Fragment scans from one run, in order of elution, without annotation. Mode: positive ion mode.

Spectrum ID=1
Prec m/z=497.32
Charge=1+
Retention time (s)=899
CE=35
         m/z    intensity
-------------------------
      175.16         3171
      212.26         4648
      226.22         3632
      254.27         3449
      255.20         9481
      272.15         9999
      305.24         2768
      323.24         1113
      340.39          976
      341.27          886
      352.27         1384
      394.24         2440
      400.33         1615
      437.42          948
      463.38         1515
      478.84         1247
      479.63         5566
      480.40         8983

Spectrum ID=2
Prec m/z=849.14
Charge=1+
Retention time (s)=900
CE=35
         m/z    intensity
-------------------------
      437.52          704
      455.34         1462
      456.37         1313
      527.47          679
      544.23         1328
      545.07          687
      546.20          750
      604.73          829
      656.20          738
      734.75          779
      804.52         1896
      812.67          735
      813.73          823
      814.57          969
      826.67         3816
      830.56         9999
      831.59         4841
      832.20         4816

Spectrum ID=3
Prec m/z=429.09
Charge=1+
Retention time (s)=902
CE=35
         m/z    intensity
-------------------------
      319.11          878
      341.08         9999
      358.63         1225
      411.20          416

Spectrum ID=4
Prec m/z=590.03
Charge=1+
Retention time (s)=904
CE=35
         m/z    intensity
-------------------------
      244.98          727
      277.96         1066
      278.93         3257
      321.37          989
      322.03         9999

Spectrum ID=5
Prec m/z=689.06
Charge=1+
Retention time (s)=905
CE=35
         m/z    intensity
-------------------------
      275.33         1305
      301.17         1650
      307.20         2084
      312.23         1871
      368.25         4504
      369.37         1737
      386.22         4646
      396.16         2790
      403.35         6093
      414.24         6171
      421.01         2583
      518.38         2414
      560.32         5585
      575.10         4111
      652.34         1311
      653.55         1485
      670.44         9999
      671.55         3264

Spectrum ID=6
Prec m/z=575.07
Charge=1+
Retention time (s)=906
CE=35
         m/z    intensity
-------------------------
      291.16          734
      307.09         9999
      442.28          658
      446.17          810
      461.39         1149
      513.51          543
      514.42          491
      522.62          911
      531.40          969
      535.32          655
      539.42          665
      541.14          522
      544.25          471
      556.40         2280
      557.44         4255
      558.13         4213
      565.65          809
      566.38         1157

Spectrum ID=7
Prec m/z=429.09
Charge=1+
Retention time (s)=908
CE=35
         m/z    intensity
-------------------------
      318.90          734
      341.03         9999
      358.19          755
      358.87          538

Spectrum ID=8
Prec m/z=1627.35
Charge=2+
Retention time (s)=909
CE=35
         m/z    intensity
-------------------------
     1584.46         5488
     1602.22         9999

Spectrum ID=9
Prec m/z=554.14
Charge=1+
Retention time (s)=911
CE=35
         m/z    intensity
-------------------------
      274.19         1310
      285.55         1226
      465.62         1192
      508.21         1310
      509.34         1199
      516.97         1213
      517.59         1174
      518.71         1304
      523.35         1343
      525.45         2534
      531.15         1066
      531.97         1241
      535.44         9999
      536.45         9555
      537.58         2135
      542.51         2422
      544.46         2127
      545.50         1473

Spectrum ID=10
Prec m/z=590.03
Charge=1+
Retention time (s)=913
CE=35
         m/z    intensity
-------------------------
      245.01          695
      278.14         1407
      279.11         2654
      321.92         9999
      412.81          558

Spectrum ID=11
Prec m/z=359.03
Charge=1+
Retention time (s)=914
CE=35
         m/z    intensity
-------------------------
      129.10          516
      130.09          473
      147.04         1256
      267.98          662
      269.04         1622
      270.04         2181
      271.08         1105
      286.72          440
      323.11          573
      327.06         1163
      340.97         9999
      342.21          534
      349.40          435
      350.11          654

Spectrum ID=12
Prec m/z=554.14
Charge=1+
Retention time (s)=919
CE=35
         m/z    intensity
-------------------------
      274.45          862
      286.19          870
      336.73          638
      409.55          818
      424.70          713
      441.35          936
      446.07          745
      464.34         1326
      476.56          722
      491.92          835
      509.38          991
      517.32         2671
      518.35         1071
      523.73          842
      535.47         6332
      536.42         9999
      537.42         3098
      544.70         2431

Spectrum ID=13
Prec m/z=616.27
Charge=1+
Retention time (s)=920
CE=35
         m/z    intensity
-------------------------
      276.19          470
      372.36          474
      373.27         1754
      390.23         9999
      397.21          471
      424.23         1174
      442.24         1594
      554.39          487
      572.41         1011
      598.39         1739
      599.44         1175

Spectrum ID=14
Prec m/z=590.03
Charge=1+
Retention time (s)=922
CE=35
         m/z    intensity
-------------------------
      244.96          429
      277.95         1033
      279.00         3325
      321.98         9999
      412.91          443

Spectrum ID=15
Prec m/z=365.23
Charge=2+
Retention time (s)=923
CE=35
         m/z    intensity
-------------------------
      129.05          898
      347.22          444
      356.91         9999
      530.44         1400
      601.47         3164
      602.50          901

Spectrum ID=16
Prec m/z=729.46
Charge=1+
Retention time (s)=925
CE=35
         m/z    intensity
-------------------------
      281.29          415
      299.19          985
      374.47          678
      398.39          492
      413.30         1073
      431.41         1810
      498.30          953
      508.44         1027
      526.47         6450
      530.32         2436
      565.52         1224
      583.48         1935
      601.48         9887
      693.63          680
      711.49         9999
      712.38          922

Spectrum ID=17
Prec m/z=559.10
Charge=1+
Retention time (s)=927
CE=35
         m/z    intensity
-------------------------
      291.09         9999

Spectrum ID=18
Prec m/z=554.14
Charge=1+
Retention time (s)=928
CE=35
         m/z    intensity
-------------------------
      252.14          559
      274.26          536
      465.12          691
      490.95          757
      500.16         1545
      506.52          845
      516.80          641
      517.46         1477
      518.35         2578
      519.26          672
      525.35         1516
      535.25         4287
      536.35         9999
      537.42         1673
      540.27         1039
      541.98         1290
      543.10         1319
      544.81         1994

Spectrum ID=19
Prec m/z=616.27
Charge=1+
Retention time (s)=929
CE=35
         m/z    intensity
-------------------------
      276.16          431
      355.24          435
      373.25         1764
      390.25         9999
      424.27          971
      441.74          613
      442.42         1117
      554.33          471
      564.34          456
      572.48         1042
      598.39         1780
      599.35         1348

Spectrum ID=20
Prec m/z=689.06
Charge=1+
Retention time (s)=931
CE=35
         m/z    intensity
-------------------------
      301.25         1308
      306.95         2527
      312.14         2210
      368.11         3625
      369.13         1710
      386.18         3132
      396.38         1824
      403.38         6459
      414.24         8437
      421.08         2651
      518.41         2234
      542.44         2837
      560.40         4963
      575.06         5414
      652.72         1584
      653.62         1803
      670.53         9999
      671.55         6088

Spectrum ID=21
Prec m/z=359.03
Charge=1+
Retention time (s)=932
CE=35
         m/z    intensity
-------------------------
      147.05         1158
      267.89          807
      269.08         1472
      270.13         2627
      271.13         1225
      286.65          476
      322.86         1056
      327.12         1097
      340.41         1468
      341.04         9999
      342.16          784
      350.20         1445
      358.77          481

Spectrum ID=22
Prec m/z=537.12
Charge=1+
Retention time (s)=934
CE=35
         m/z    intensity
-------------------------
      160.06          947
      252.12         2544
      269.09         9999
      403.10          942
      453.60          783
      472.77          722
      492.32          703
      493.98          651
      497.38         1084
      517.03          888
      518.05         2473
      519.43         3591
      520.41         2390
      521.24         1087
      523.67          843
      524.94          608
      525.84         1582
      528.81         2676

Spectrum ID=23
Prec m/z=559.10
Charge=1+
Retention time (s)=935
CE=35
         m/z    intensity
-------------------------
      291.13         9999
      540.63          456
      549.54          459

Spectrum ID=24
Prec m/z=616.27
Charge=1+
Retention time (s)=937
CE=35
         m/z    intensity
-------------------------
      276.19          495
      372.42          479
      373.25         1481
      379.21          420
      390.25         9999
      406.21          467
      424.22          941
      442.28         1400
      538.30          498
      554.36          525
      564.29          409
      572.46          983
      598.35         1925
      599.35         1355

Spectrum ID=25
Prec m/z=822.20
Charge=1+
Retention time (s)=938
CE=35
         m/z    intensity
-------------------------
      434.49         1095
      553.17         1791
      554.09         1593
      628.56         1983
      649.98         2069
      651.66         2097
      715.02         1498
      728.13         3530
      746.55         1055
      758.44         1360
      786.65         1814
      796.00         3049
      800.10         1022
      801.08         9999
      802.49         1548
      803.41         1567
      804.38         6469
      805.33         1096

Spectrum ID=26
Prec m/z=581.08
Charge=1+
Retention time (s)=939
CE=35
         m/z    intensity
-------------------------
      293.01         2184
      313.09         1927
      331.02         1019
      544.43          438
      545.26         1974
      546.34         1169
      559.04          515
      561.02         9999
      562.16         2165
      563.12         9745
      564.10         7826
      569.14          768
      571.54         1018

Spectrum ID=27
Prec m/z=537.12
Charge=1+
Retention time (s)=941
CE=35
         m/z    intensity
-------------------------
      252.06         6201
      269.12         9975
      326.96          912
      397.29         1029
      474.62          923
      477.45         1492
      502.16          934
      508.30         1357
      509.49         1914
      514.96         1206
      518.62         3735
      519.46         9999
      520.55         4606
      521.29         1349
      523.34         1420
      524.98         2849
      527.87         1789
      529.02         1098

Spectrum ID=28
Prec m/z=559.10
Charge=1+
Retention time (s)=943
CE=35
         m/z    intensity
-------------------------
      291.06         9999

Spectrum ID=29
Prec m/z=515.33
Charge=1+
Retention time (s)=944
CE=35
         m/z    intensity
-------------------------
      158.18          931
      175.09         4689
      214.09          729
      225.09         1686
      242.06         4272
      257.09         6845
      271.27          994
      274.22         1765
      341.21         2052
      367.19         1247
      368.24          951
      382.28          748
      385.33         1241
      463.34          686
      480.33         4848
      481.37         6337
      497.38         2741
      498.39         9999

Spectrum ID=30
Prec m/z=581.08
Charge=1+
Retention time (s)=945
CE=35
         m/z    intensity
-------------------------
      293.06         1909
      313.01         1562
      331.09          755
      544.14          423
      545.08         1726
      546.07          859
      560.20          785
      561.11         5058
      563.09         9999
      564.16         6669
      572.07         1080

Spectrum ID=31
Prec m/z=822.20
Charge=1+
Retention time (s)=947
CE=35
         m/z    intensity
-------------------------
      369.07         1640
      467.36         1894
      506.24         2287
      553.20         2622
      572.39         2223
      577.12         1562
      601.08         2080
      723.45         2707
      741.55         1747
      777.00         1565
      779.42         1617
      792.96         4170
      801.22         4411
      804.00         5219
      804.75         5654
      805.44         3293
      807.23         9999
      813.20         2573

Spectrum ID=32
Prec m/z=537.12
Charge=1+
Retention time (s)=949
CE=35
         m/z    intensity
-------------------------
      251.93         2895
      269.04         5869
      282.12          825
      293.20          543
      373.54          495
      381.30         1803
      390.35          627
      399.89          476
      476.51          496
      477.56         4157
      515.07          812
      516.37         1389
      519.33         9999
      520.30          469
      520.92         1411
      527.58         1055
      528.50          649
      529.28          431

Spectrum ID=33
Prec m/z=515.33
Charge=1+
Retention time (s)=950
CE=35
         m/z    intensity
-------------------------
      158.06          904
      175.09         5414
      214.09          896
      225.08         1617
      242.11         5229
      257.08         7460
      271.23         1196
      274.33         1874
      341.18         2297
      367.24         1176
      368.27         1203
      382.30          891
      385.33         1191
      402.31          684
      480.35         5395
      481.34         7182
      497.68         3337
      498.51         9999

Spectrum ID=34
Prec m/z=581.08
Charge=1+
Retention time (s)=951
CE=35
         m/z    intensity
-------------------------
      293.10         2012
      313.05         1755
      331.13          782
      544.44          503
      545.08         2306
      546.11         1257
      559.09          621
      560.46         1280
      561.17         7397
      562.43         2455
      563.17         9999
      564.22         7734
      568.80          598
      571.83         1317
      572.45          444

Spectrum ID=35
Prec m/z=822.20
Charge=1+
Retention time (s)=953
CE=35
         m/z    intensity
-------------------------
      331.51          496
      493.50          662
      553.55         1467
      597.79          455
      689.35          884
      706.66          680
      716.41         1149
      735.33          554
      779.78          583
      786.49          931
      787.50         1345
      788.17          486
      791.47          572
      801.43         1136
      803.61         9999
      804.49         2281
      805.49          731
      807.13         3537

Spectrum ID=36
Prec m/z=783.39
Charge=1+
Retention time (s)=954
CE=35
         m/z    intensity
-------------------------
      409.38         1756
      449.59         2688
      514.28         2888
      627.46         3261
      645.77         1633
      654.28         4731
      679.67         1719
      709.46         1876
      718.45         5497
      719.44         6127
      736.75         3413
      739.24         2546
      749.75         4345
      757.28         2990
      760.00         1941
      764.47         9999
      765.39         9911
      766.42         4035

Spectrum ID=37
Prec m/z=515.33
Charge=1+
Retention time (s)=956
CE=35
         m/z    intensity
-------------------------
      158.19          857
      175.07         5410
      225.21         1367
      242.07         4606
      257.17         7485
      271.20         1234
      274.21         1800
      341.19         2052
      367.33         1059
      368.24         1207
      382.32          724
      385.25         1102
      402.41          696
      479.80          752
      480.46         4345
      481.42         5732
      497.47         3564
      498.41         9999

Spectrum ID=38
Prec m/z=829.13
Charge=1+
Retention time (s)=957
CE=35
         m/z    intensity
-------------------------
      461.46         1130
      525.55          868
      713.10          716
      715.26          801
      730.69         1236
      742.23          916
      764.35         5854
      768.46         1612
      784.89          893
      785.85         3999
      786.71         1215
      792.86         1570
      794.14         1691
      795.42         1048
      810.56         3977
      811.52         9999
      812.61         4460
      814.89          953

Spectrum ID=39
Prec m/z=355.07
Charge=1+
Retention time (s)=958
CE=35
         m/z    intensity
-------------------------
      267.00         9999
      284.89         1700
      339.11          422

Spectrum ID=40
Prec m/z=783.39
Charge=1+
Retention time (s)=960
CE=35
         m/z    intensity
-------------------------
      497.09         2890
      515.00         3957
      568.48         2929
      608.46         2607
      654.44         5219
      669.20         2610
      681.35         3308
      685.15         3567
      718.67         8456
      719.68         3249
      748.71         3608
      753.52         3838
      761.01         5019
      764.47         9999
      765.11         8017
      765.71         8041
      766.59         4135
      773.70         3066

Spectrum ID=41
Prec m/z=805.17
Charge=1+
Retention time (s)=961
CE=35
         m/z    intensity
-------------------------
      494.11         1241
      511.34         1503
      639.36         1805
      689.70         2134
      690.58         1844
      718.63          961
      722.53         1093
      737.01         1064
      740.30         7211
      741.41         2524
      761.18         1020
      769.48         1158
      770.72         1338
      782.47         1282
      786.47         4016
      787.46         9999
      788.51         2571
      789.59         5263

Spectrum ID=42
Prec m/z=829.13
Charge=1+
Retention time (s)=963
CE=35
         m/z    intensity
-------------------------
      513.73          752
      739.63         1096
      764.46         2964
      765.30         1444
      786.07         3764
      786.73         1048
      793.57          796
      795.49         1018
      798.13          739
      802.01         1141
      802.69          800
      808.48         1022
      810.42         2152
      811.69         9999
      812.58         1909
      814.35          673
      815.31         1252
      817.13          635

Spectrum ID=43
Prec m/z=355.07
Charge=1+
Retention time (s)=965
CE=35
         m/z    intensity
-------------------------
      267.02         9999
      284.90         1587
      339.07          438

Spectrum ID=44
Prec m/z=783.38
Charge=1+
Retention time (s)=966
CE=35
         m/z    intensity
-------------------------
      464.13          801
      479.16          780
      515.29         1499
      516.50         1991
      532.27         1174
      610.33          920
      611.87          763
      654.65          851
      684.12          874
      700.76          815
      718.63         5283
      739.59         1269
      740.30         2013
      746.67         1009
      752.34          985
      764.62         7245
      765.54         9999
      766.45         2656

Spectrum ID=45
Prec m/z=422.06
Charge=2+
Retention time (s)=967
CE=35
         m/z    intensity
-------------------------
      288.11         9999
      307.04         3217
      308.16          769

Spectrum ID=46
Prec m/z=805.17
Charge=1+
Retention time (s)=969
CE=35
         m/z    intensity
-------------------------
      374.22          911
      511.41         1037
      591.28          738
      606.48          759
      639.36         1784
      640.35         1510
      689.56          799
      690.46         1219
      699.50          743
      740.41         7172
      741.52         6640
      761.74          934
      768.35          697
      770.03         2334
      786.46         5576
      787.36         9999
      788.66         2556
      790.34          867

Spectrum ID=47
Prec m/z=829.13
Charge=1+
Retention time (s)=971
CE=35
         m/z    intensity
-------------------------
      589.27         1383
      694.85         2500
      730.56         1625
      732.07         1454
      747.11         1645
      764.40         5585
      765.63         1719
      786.08         1716
      789.48         1415
      793.25         1974
      802.07         3828
      806.16         2073
      809.35         2165
      810.62         8749
      811.52         9999
      812.63         5605
      817.04         2641
      819.79         1294

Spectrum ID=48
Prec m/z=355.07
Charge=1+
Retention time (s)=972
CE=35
         m/z    intensity
-------------------------
      267.03         9999
      284.93         1651

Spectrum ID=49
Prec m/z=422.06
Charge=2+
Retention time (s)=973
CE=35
         m/z    intensity
-------------------------
      288.03         9999
      307.05         1844
      308.11          741

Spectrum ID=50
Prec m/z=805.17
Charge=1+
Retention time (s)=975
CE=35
         m/z    intensity
-------------------------
      294.20         1078
      511.33         2976
      639.33         2846
      688.89         1122
      690.59         2296
      706.37         1164
      707.42         1311
      724.40         1972
      740.46         9999
      741.42         3842
      758.34         1076
      762.31         2025
      769.41         2021
      774.37         2568
      775.78         1482
      786.52         8940
      787.45         9311
      788.51         3640

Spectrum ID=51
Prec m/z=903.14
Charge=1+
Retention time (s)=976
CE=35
         m/z    intensity
-------------------------
      562.23         1594
      584.22          831
      619.01         2322
      635.09         9999
      636.03         1791
      698.73         1060
      804.50         1091
      839.59         3613
      853.58          953
      856.49          953
      867.64         1380
      868.47         1922
      869.55          972
      873.59         1529
      876.82          761
      884.49         1300
      885.32         4165
      886.25         1929

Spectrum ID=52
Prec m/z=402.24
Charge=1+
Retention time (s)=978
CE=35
         m/z    intensity
-------------------------
      175.09         2322
      324.17          463
      325.15          402
      348.27          428
      366.55          603
      367.32         1770
      368.33          570
      384.24         9999
      385.28         3103
      386.08          840
      387.11          642

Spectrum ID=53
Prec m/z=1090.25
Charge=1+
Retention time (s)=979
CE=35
         m/z    intensity
-------------------------
      410.31         1357
      615.79         2110
      617.46         7358
      821.41         5419
      857.57         3020
      900.34         3747
      912.50         1998
      955.90         2817
      986.83         1673
     1003.48         4226
     1008.28         1886
     1026.58         1157
     1030.87         3344
     1046.64         9999
     1059.47         2512
     1062.47         5786
     1071.27         7416
     1072.67         8539

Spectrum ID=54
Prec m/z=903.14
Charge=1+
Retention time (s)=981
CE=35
         m/z    intensity
-------------------------
      562.22         2666
      619.09         1970
      633.86         1726
      635.02         9682
      635.95         3591
      721.97         1070
      726.00         2171
      739.50         1103
      768.41         1026
      770.11         1442
      804.73         1037
      839.54         3230
      867.80         1615
      876.56         1334
      881.65         1152
      884.52         1937
      885.53         9999
      886.58         4550

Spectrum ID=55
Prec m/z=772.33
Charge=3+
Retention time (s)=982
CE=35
         m/z    intensity
-------------------------
      709.69         2610
      718.93         3891
      735.56         3513
      738.20         2279
      739.14         3015
      742.96         2396
      746.35         2434
      752.34         7748
      754.54         7577
      755.72         2098
      758.33         4187
      760.69         9999
      763.69         3291
      848.16         1853
      879.49         9306
      928.71         2203
      983.03         1924
     1085.23         4155

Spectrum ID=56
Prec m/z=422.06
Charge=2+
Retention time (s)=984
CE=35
         m/z    intensity
-------------------------
      288.09         9999
      307.05         1423
      308.13          864

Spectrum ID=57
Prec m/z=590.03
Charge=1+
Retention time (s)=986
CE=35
         m/z    intensity
-------------------------
      244.98          735
      278.00         1471
      279.06         3791
      303.92          433
      321.40         2059
      322.09         9999
      413.01          632
      572.57          636

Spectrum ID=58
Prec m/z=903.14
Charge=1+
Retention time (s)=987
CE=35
         m/z    intensity
-------------------------
      562.09         3300
      618.95         1797
      634.40         1396
      635.14         9999
      636.30         1964
      765.52          973
      810.80         1130
      811.71         1038
      839.63         3371
      845.61         1003
      848.54         1326
      853.49         1684
      862.02         1076
      872.43         1250
      878.74         3359
      884.79         7231
      885.63         5976
      886.68         1985

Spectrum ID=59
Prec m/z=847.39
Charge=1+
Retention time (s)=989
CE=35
         m/z    intensity
-------------------------
      327.26          857
      345.20          695
      455.21         1609
      526.33          692
      527.27          423
      544.49         1654
      586.50          452
      604.53          535
      701.54          688
      718.50          600
      785.61          792
      799.52          817
      803.48         2627
      805.57          423
      811.56         1033
      812.48          585
      829.51         9999
      830.59         2534

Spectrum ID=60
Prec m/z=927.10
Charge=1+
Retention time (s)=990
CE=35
         m/z    intensity
-------------------------
      657.56         2800
      658.57         4843
      659.64         2198
      806.51         1881
      828.60         2102
      862.55         1643
      863.44         1667
      877.58         2459
      883.54         1797
      890.71         1848
      896.99         2406
      901.05         3281
      906.12         8964
      907.15         4550
      908.59         9999
      909.32         9154
      910.86         1789
      912.32         2737

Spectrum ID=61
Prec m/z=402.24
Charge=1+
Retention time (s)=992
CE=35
         m/z    intensity
-------------------------
      158.09          443
      175.08         2754
      324.26          597
      348.16          462
      366.36          579
      367.38         2436
      368.31          649
      383.66         1055
      384.35         9999
      385.37         2746
      386.09          892
      387.01          824

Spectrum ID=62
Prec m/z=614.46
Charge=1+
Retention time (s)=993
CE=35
         m/z    intensity
-------------------------
      197.11         1026
      224.18          534
      227.10          475
      242.26          607
      260.20          523
      320.24          433
      327.35          577
      337.30         2280
      338.30          574
      355.27         3093
      373.29         2619
      440.52         2319
      450.44         2359
      451.48          525
      468.43         9999
      486.44         5200
      596.46         8490
      597.72          415

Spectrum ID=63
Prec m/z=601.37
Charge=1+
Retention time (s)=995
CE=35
         m/z    intensity
-------------------------
      204.22         1782
      282.14          952
      285.14          940
      299.25         2854
      317.27         1571
      353.34         2027
      356.21         1651
      370.29         4743
      374.34         2057
      398.22         3176
      410.23         1637
      427.27         2595
      431.31         9999
      437.43         2627
      455.19         1587
      565.58         1218
      566.46         2976
      583.40         5742

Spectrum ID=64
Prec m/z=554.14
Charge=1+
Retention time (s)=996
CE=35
         m/z    intensity
-------------------------
      426.29         1185
      467.60         1532
      489.27         1575
      493.46         2632
      505.00         2849
      511.48         1266
      517.29         2939
      518.42         3432
      519.45         1493
      525.39         1244
      532.42         1177
      534.68         1373
      535.35         6865
      536.30         9999
      537.28         3996
      542.38         2556
      544.75         3540
      545.50         1565

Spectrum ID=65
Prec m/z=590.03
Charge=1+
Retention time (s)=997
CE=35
         m/z    intensity
-------------------------
      245.00          644
      278.01         1046
      279.07         3012
      321.87         9999
      571.35          455
      572.37          567

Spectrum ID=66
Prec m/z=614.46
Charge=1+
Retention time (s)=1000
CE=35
         m/z    intensity
-------------------------
      197.32          878
      224.14          455
      227.08          405
      242.25          469
      260.36          571
      327.39          475
      337.31         2313
      338.29          498
      355.31         2737
      373.29         2324
      440.48         1814
      450.38         2536
      468.41         9999
      486.45         5117
      596.51         8866
      597.79          571

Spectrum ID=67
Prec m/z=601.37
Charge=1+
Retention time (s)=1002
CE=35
         m/z    intensity
-------------------------
      204.22         1577
      285.17          997
      299.10         3213
      317.28         1852
      352.71          987
      353.34         1670
      356.28         1429
      370.22         4733
      374.34         2088
      398.27         3112
      410.25         1734
      427.29         2839
      431.33         9999
      437.29         2612
      455.25         1913
      565.62         1224
      566.49         3083
      583.45         5292

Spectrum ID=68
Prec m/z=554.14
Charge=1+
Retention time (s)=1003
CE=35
         m/z    intensity
-------------------------
      418.78         1285
      426.42         1175
      438.52         1083
      488.41         1050
      493.54         2507
      500.27         1084
      501.21         1074
      504.59         1438
      505.45         2273
      517.32         2226
      518.31         2049
      519.37         2240
      525.40         2048
      535.26         7358
      536.27         9999
      537.39         3108
      544.20         2783
      545.22         1247

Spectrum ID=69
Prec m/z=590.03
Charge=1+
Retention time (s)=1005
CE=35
         m/z    intensity
-------------------------
      245.16          480
      278.04         1064
      279.02         2846
      321.91         9999
      571.22          420
      572.25          641

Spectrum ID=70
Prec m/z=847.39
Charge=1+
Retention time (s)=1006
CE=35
         m/z    intensity
-------------------------
      327.09          715
      344.29          515
      345.27          858
      455.27         1678
      526.35          842
      544.35         2181
      604.54          640
      701.45          685
      785.57          687
      799.61          906
      803.49         2595
      805.38          583
      811.45          973
      812.53          762
      817.47          627
      828.78          952
      829.60         9999
      830.66         3176

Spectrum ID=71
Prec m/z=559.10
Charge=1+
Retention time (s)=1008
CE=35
         m/z    intensity
-------------------------
      291.05         9999
      499.33          596
      540.24          459
      541.29          811
      542.30          412

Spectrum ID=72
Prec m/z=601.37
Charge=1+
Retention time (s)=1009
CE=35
         m/z    intensity
-------------------------
      204.14         1894
      271.25          918
      285.09          911
      299.08         3088
      317.29         1654
      353.18         2153
      356.38         1307
      370.23         4414
      374.30         1736
      398.30         3191
      410.34         1299
      427.32         2754
      431.35         9999
      437.27         2441
      455.31         1634
      565.53         1150
      566.42         2942
      583.38         6323

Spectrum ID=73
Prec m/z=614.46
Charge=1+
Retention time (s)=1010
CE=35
         m/z    intensity
-------------------------
      197.08          892
      224.21          458
      242.18          514
      260.22          690
      327.32          620
      337.26         2098
      338.49          504
      355.24         2907
      373.36         1992
      440.33         2223
      450.41         2461
      451.34          745
      468.45         9999
      486.51         4636
      595.88          822
      596.55         8437
      597.55          605

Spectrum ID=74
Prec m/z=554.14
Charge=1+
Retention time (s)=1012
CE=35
         m/z    intensity
-------------------------
      397.31          709
      422.39          920
      426.21          737
      456.17          698
      489.23          677
      493.41         2164
      496.25          699
      517.40         1013
      518.38         1634
      519.33          732
      525.26         1061
      526.38          613
      535.29         4445
      536.34         9999
      537.43         2451
      540.31          705
      544.49         1599
      545.39         1049

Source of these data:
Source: Homo sapiens
Acquired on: Thermo LTQ XL
Preparation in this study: Sweat pooled, frozen, lyophilized; SDS-PAGE in 2 gels (175 ug peptides or 2 ug protein), slices excised, in-gel digested, reversed-phase nanoLC-MS/MS (Easy-Spray PepMap) on LTQ XL.
Sample: method: gel loaded with 2ug_Protein; treatment: exercise on treadmill; fraction: gel slice M; material: sweat
Study: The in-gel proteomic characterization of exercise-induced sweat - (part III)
